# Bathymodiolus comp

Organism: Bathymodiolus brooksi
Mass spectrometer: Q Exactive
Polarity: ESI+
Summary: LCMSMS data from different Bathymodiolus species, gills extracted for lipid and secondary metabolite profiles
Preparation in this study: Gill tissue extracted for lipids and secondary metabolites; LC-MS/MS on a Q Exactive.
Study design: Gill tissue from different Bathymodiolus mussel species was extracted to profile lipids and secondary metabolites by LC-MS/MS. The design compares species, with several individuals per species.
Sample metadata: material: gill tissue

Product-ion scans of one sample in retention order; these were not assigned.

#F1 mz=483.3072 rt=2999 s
59.050;12%
123.041;4%
179.104;100%
180.107;4%
285.144;4%
298.154;63%
299.158;6%
300.169;5%
311.195;4%
339.228;5%
365.245;7%
396.261;5%
409.267;4%
423.290;4%
451.313;8%
465.297;59%
466.302;13%
483.303;80%

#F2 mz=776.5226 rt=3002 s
86.097;12%
146.982;12%
184.073;100%
592.441;7%
593.446;3%

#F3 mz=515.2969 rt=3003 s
59.050;10%
150.065;8%
179.068;13%
195.099;8%
250.252;11%
262.253;100%
280.263;17%
311.198;8%
325.177;12%
353.209;11%
354.212;20%
355.223;23%
369.205;15%
371.220;15%
465.299;14%
481.292;37%
483.315;9%
497.301;12%

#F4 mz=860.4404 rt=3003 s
86.097;94%
125.000;13%
163.015;13%
181.026;29%
184.073;17%
248.003;28%
291.992;35%
310.001;14%
339.128;7%
417.239;10%
474.295;14%
476.313;55%
477.321;7%
498.297;100%
499.302;8%
500.313;21%
501.139;23%
560.209;15%

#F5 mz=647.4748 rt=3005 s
95.086;3%
184.074;5%
270.243;26%
282.242;18%
284.258;4%
285.242;12%
286.246;4%
506.457;100%
507.460;17%

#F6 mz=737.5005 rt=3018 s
59.050;4%
86.097;8%
90.977;9%
95.086;2%
104.107;3%
184.073;69%
560.282;2%
737.504;100%

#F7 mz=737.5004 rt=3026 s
59.050;2%
86.097;4%
90.977;7%
93.906;2%
104.107;2%
173.102;2%
184.073;56%
346.424;2%
353.270;2%
719.896;2%
737.504;100%

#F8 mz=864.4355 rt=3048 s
86.097;100%
90.977;6%
125.000;8%
163.016;14%
181.026;31%
250.000;7%
251.999;14%
293.990;6%
295.988;29%
313.999;12%
417.239;5%
476.313;42%
477.317;6%
498.298;94%
499.302;24%
500.311;7%
505.136;18%
564.207;6%

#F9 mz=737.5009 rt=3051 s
59.050;5%
86.097;4%
90.977;6%
146.982;2%
184.073;29%
237.749;1%
242.037;1%
400.866;2%
494.454;2%
737.503;100%

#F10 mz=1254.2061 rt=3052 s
442.767;9%
517.853;25%
519.851;42%
520.853;11%
521.849;38%
572.674;17%
598.690;9%
611.774;31%
612.776;22%
613.773;100%
614.775;10%
637.753;25%
638.755;22%
639.751;94%
640.753;11%
655.763;11%
656.766;11%
657.762;46%

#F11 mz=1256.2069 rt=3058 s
444.763;10%
519.852;38%
520.851;11%
521.849;43%
522.852;16%
523.847;24%
574.672;17%
613.771;41%
614.773;32%
615.771;100%
616.774;13%
639.753;33%
640.753;33%
641.750;97%
642.749;13%
657.761;18%
658.763;16%
659.761;40%

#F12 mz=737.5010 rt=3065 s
57.034;2%
59.050;4%
86.097;2%
87.040;2%
90.977;7%
146.982;3%
184.073;26%
284.259;2%
311.769;2%
360.171;2%
385.344;2%
389.274;2%
391.482;2%
446.948;2%
502.285;2%
737.503;100%

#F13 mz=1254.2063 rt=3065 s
442.765;9%
517.853;25%
519.852;42%
520.852;10%
521.849;35%
572.674;14%
598.688;8%
611.773;29%
612.775;21%
613.773;100%
614.773;9%
637.754;28%
638.756;19%
639.752;91%
640.755;12%
655.764;14%
656.766;11%
657.762;43%

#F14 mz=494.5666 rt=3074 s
57.071;6%
89.060;3%
90.977;5%
104.107;6%
184.073;9%
256.227;11%
270.243;27%
274.872;6%
284.258;66%
285.264;5%
338.799;9%
340.798;9%
342.798;9%
364.781;5%
366.780;3%
368.775;6%
414.327;6%
494.566;100%

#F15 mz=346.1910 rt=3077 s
57.071;4%
69.071;5%
81.070;6%
83.086;5%
95.086;5%
97.101;5%
210.873;4%
212.872;7%
255.156;8%
266.247;10%
270.877;5%
273.166;6%
274.872;7%
284.258;100%
285.261;28%
287.146;7%
338.801;6%
346.192;37%

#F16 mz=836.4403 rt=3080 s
66.980;18%
86.097;78%
125.000;5%
163.016;10%
181.026;8%
184.074;8%
248.002;27%
291.991;38%
310.003;12%
315.130;5%
415.225;20%
417.239;12%
474.297;100%
475.299;9%
476.312;71%
477.137;11%
536.213;5%
538.227;13%

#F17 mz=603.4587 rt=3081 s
59.050;6%
86.097;4%
90.977;12%
104.107;3%
135.155;3%
245.867;3%
337.282;3%
349.234;70%
603.458;100%

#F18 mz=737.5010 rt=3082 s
59.050;2%
71.930;2%
83.086;1%
86.097;8%
90.977;3%
146.982;3%
183.086;2%
184.073;23%
310.046;2%
335.052;2%
422.822;2%
737.502;100%

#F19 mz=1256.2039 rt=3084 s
517.855;10%
519.852;38%
521.848;38%
522.852;14%
523.848;25%
572.671;10%
573.671;9%
574.671;17%
613.771;45%
614.774;32%
615.770;97%
639.751;39%
640.753;35%
641.749;100%
642.751;10%
657.761;18%
658.765;17%
659.760;43%

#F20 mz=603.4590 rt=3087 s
59.050;3%
90.977;7%
349.234;63%
350.238;7%
603.459;100%

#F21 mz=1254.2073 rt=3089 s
442.767;9%
517.853;25%
519.851;44%
520.852;9%
521.848;35%
572.673;18%
598.688;9%
611.770;33%
612.774;23%
613.773;100%
614.775;13%
637.755;29%
638.754;20%
639.751;100%
640.753;9%
655.762;12%
656.765;11%
657.761;43%

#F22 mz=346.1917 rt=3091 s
81.070;4%
95.086;5%
97.101;4%
109.101;5%
210.873;5%
212.871;6%
255.156;8%
266.247;11%
270.877;5%
272.874;5%
273.167;7%
274.870;6%
284.258;100%
285.261;26%
287.146;6%
338.801;6%
343.161;4%
346.192;36%

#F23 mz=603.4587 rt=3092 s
59.050;2%
83.086;2%
86.097;2%
90.977;7%
184.074;2%
349.234;56%
349.277;2%
350.239;5%
483.366;2%
603.459;100%

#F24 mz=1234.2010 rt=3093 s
444.764;11%
519.851;18%
521.849;56%
522.849;21%
523.846;39%
524.848;10%
525.847;19%
574.671;12%
576.671;13%
615.771;52%
616.773;38%
617.768;100%
641.749;50%
642.753;41%
643.748;98%
659.764;23%
660.765;20%
661.759;49%

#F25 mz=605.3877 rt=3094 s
80.948;1%
86.954;1%
90.977;6%
349.233;5%
350.238;8%
453.916;1%
525.308;1%
605.387;100%

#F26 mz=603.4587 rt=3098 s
57.071;3%
59.050;4%
80.948;3%
90.977;12%
167.843;3%
183.913;3%
349.234;70%
350.239;5%
362.783;4%
364.779;4%
368.778;4%
455.250;4%
483.364;6%
603.458;100%

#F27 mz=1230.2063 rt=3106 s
517.852;21%
518.855;8%
519.852;37%
520.853;9%
521.849;28%
572.674;13%
598.690;8%
611.773;24%
612.775;17%
613.773;100%
614.775;9%
637.754;24%
638.757;18%
639.751;97%
640.752;8%
655.759;11%
656.767;11%
657.763;44%

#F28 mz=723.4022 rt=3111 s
59.050;4%
90.977;11%
284.259;16%
346.171;12%
372.186;28%
426.138;40%
444.149;11%
469.180;100%
470.185;3%
495.203;4%
600.396;10%

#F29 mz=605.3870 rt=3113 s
53.017;1%
57.071;2%
90.977;6%
352.389;1%
605.387;100%

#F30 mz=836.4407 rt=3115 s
72.081;5%
86.097;64%
90.977;7%
104.107;5%
125.000;5%
163.016;4%
181.026;5%
184.073;8%
248.003;20%
291.991;32%
310.001;6%
315.129;5%
415.221;13%
474.298;100%
475.299;5%
476.313;54%
477.314;5%
538.227;5%

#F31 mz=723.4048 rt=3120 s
90.977;4%
284.256;16%
310.276;3%
346.175;13%
372.187;21%
426.137;38%
444.151;9%
469.181;100%
470.181;4%
495.196;7%
600.393;9%

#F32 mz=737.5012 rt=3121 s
59.050;2%
62.935;1%
80.948;2%
81.071;1%
86.097;5%
90.977;7%
146.982;4%
171.876;2%
184.073;17%
284.258;2%
295.829;2%
555.435;2%
628.202;2%
737.502;100%

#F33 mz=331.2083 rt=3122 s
98.984;14%
240.866;3%
258.877;20%
268.263;12%
269.267;80%
270.270;12%
284.856;6%
302.867;24%
331.209;100%

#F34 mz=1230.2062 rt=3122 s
442.766;7%
517.852;22%
519.851;44%
520.850;9%
521.850;33%
572.674;16%
598.693;9%
611.773;28%
612.775;20%
613.773;98%
614.779;8%
637.754;24%
638.755;18%
639.751;100%
640.752;11%
655.762;14%
656.770;10%
657.763;49%

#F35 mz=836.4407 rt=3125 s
72.081;4%
86.097;68%
90.977;5%
104.107;5%
124.999;4%
163.016;6%
184.074;14%
248.002;21%
291.992;28%
310.004;7%
415.224;15%
417.239;7%
474.298;100%
475.303;5%
476.313;55%
477.137;6%
536.216;6%
538.231;6%

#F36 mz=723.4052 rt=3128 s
90.977;4%
284.258;16%
310.275;4%
346.172;10%
372.187;21%
390.200;8%
426.137;42%
427.141;3%
444.151;14%
469.181;100%
470.187;8%
495.194;4%
600.392;8%

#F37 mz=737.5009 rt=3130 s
59.050;7%
86.097;3%
90.977;8%
146.982;4%
184.073;16%
263.981;2%
284.260;3%
422.920;2%
533.741;2%
737.501;100%

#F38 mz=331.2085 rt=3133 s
98.985;15%
240.866;3%
258.877;21%
268.263;12%
269.267;82%
270.270;11%
284.856;7%
302.867;27%
331.209;100%

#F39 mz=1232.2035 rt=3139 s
442.768;11%
519.851;42%
520.851;15%
521.850;40%
522.853;16%
523.850;18%
572.678;11%
574.670;13%
613.771;52%
614.775;31%
615.773;98%
639.750;43%
640.752;30%
641.749;100%
642.750;12%
657.759;14%
658.762;19%
659.761;49%

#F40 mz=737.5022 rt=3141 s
59.050;2%
72.077;1%
86.097;2%
90.977;7%
99.949;2%
124.089;2%
146.982;8%
168.079;2%
184.073;14%
220.935;2%
284.258;2%
308.924;2%
342.043;2%
381.898;2%
561.962;2%
648.216;2%
667.141;2%
737.502;100%

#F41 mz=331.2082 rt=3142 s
98.984;14%
240.866;4%
258.877;21%
268.263;12%
269.267;80%
270.270;12%
284.856;6%
302.867;24%
331.209;100%

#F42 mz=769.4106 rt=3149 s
59.050;6%
90.977;9%
184.073;85%
344.155;24%
372.186;48%
390.198;7%
426.137;27%
452.153;13%
467.165;7%
469.179;100%
470.179;8%
495.196;10%
516.924;7%
761.445;7%

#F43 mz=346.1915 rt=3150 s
69.070;4%
81.070;5%
95.086;6%
109.101;4%
210.873;6%
212.871;5%
255.157;9%
266.247;10%
270.876;5%
272.872;4%
273.168;7%
274.871;7%
284.258;100%
285.261;28%
287.146;6%
338.800;5%
343.161;5%
346.192;37%

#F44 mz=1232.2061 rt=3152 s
90.977;11%
517.855;10%
519.852;42%
520.852;15%
521.850;44%
522.849;12%
523.848;31%
574.671;19%
600.686;10%
613.773;43%
614.773;42%
615.772;96%
639.752;40%
640.754;33%
641.749;100%
657.760;22%
658.764;18%
659.761;53%

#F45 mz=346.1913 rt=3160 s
83.086;4%
95.086;6%
97.102;4%
109.101;4%
212.871;7%
229.105;4%
255.157;9%
266.247;10%
270.877;4%
272.874;3%
273.167;5%
274.872;8%
284.258;100%
285.262;28%
287.146;8%
338.800;6%
343.161;4%
346.192;38%

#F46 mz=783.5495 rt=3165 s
59.050;4%
66.025;3%
67.055;3%
71.086;3%
86.097;4%
90.977;5%
109.101;2%
184.073;63%
212.111;3%
259.950;3%
264.774;3%
299.298;3%
370.364;3%
783.552;100%

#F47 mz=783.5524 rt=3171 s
59.050;3%
86.097;4%
90.977;7%
104.107;3%
184.073;52%
202.873;2%
209.050;2%
424.883;3%
700.716;2%
783.554;100%

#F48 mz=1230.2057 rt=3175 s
442.769;10%
515.857;7%
517.853;31%
519.853;44%
520.853;9%
521.850;32%
570.674;7%
572.674;15%
611.773;30%
612.776;20%
613.773;100%
614.774;10%
637.754;27%
638.758;20%
639.752;92%
640.751;8%
655.764;12%
657.762;41%

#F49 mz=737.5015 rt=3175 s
59.050;2%
74.981;2%
86.097;4%
90.977;4%
138.865;2%
146.982;12%
158.914;2%
168.078;23%
184.073;15%
284.259;2%
531.843;2%
555.441;3%
737.502;100%

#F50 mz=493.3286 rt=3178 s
57.071;5%
81.070;4%
109.101;3%
236.237;17%
272.875;4%
284.258;6%
320.331;7%
336.803;4%
338.801;7%
340.798;8%
364.781;5%
366.778;6%
413.324;23%
474.324;39%
475.319;100%
476.323;12%
493.332;19%

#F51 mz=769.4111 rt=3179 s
67.055;7%
90.977;10%
184.073;100%
216.774;5%
310.275;6%
344.156;29%
372.187;39%
424.120;8%
426.139;27%
469.182;60%
495.197;22%
520.472;8%
539.753;7%
600.396;10%
683.724;5%

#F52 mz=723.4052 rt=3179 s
90.977;4%
284.258;15%
310.274;3%
344.158;16%
346.172;10%
362.168;4%
372.188;22%
390.199;4%
426.138;45%
444.150;13%
452.153;5%
462.161;4%
469.180;100%
470.181;9%
495.196;7%
520.469;3%
600.393;10%

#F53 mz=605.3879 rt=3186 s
57.071;2%
59.050;2%
69.070;1%
81.070;1%
89.060;1%
90.977;2%
284.257;1%
364.778;1%
446.700;1%
464.374;1%
605.388;100%

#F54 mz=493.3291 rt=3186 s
81.070;5%
86.097;5%
236.237;8%
272.874;6%
274.873;5%
284.259;10%
320.330;8%
338.803;9%
340.797;9%
364.781;6%
366.775;9%
413.226;7%
413.324;25%
474.324;37%
475.319;100%
476.320;16%
493.334;21%

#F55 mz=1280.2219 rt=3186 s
517.854;26%
519.852;45%
520.853;12%
521.849;30%
572.675;16%
598.688;8%
611.774;30%
612.778;21%
613.773;100%
614.773;11%
629.765;8%
637.753;30%
638.754;19%
639.750;92%
640.752;10%
655.766;15%
656.764;9%
657.762;43%

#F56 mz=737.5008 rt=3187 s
59.050;4%
80.949;2%
86.097;3%
90.977;6%
146.982;11%
161.922;2%
168.078;26%
184.073;11%
194.188;2%
233.116;2%
310.274;2%
360.169;2%
386.440;1%
533.455;2%
555.437;3%
726.019;2%
737.502;100%

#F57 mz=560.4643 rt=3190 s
57.071;1%
59.050;5%
284.258;5%
306.240;29%
307.245;3%
364.780;1%
461.273;4%
560.465;100%

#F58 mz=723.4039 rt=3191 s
59.050;3%
90.977;5%
184.073;4%
282.243;3%
284.259;20%
344.156;22%
346.171;14%
372.187;25%
424.120;8%
426.137;53%
444.150;17%
452.152;4%
467.164;5%
469.181;100%
470.186;9%
487.189;3%
495.195;5%
600.392;12%

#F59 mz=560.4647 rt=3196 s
59.050;4%
86.097;1%
284.257;4%
306.240;27%
306.274;1%
307.244;2%
364.778;1%
461.270;4%
560.464;100%

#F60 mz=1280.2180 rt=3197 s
442.766;7%
517.853;22%
518.854;7%
519.850;36%
520.853;10%
521.849;38%
572.674;18%
611.775;31%
612.775;23%
613.772;100%
614.779;12%
637.756;31%
638.756;28%
639.751;89%
640.754;8%
655.765;12%
656.767;10%
657.763;42%
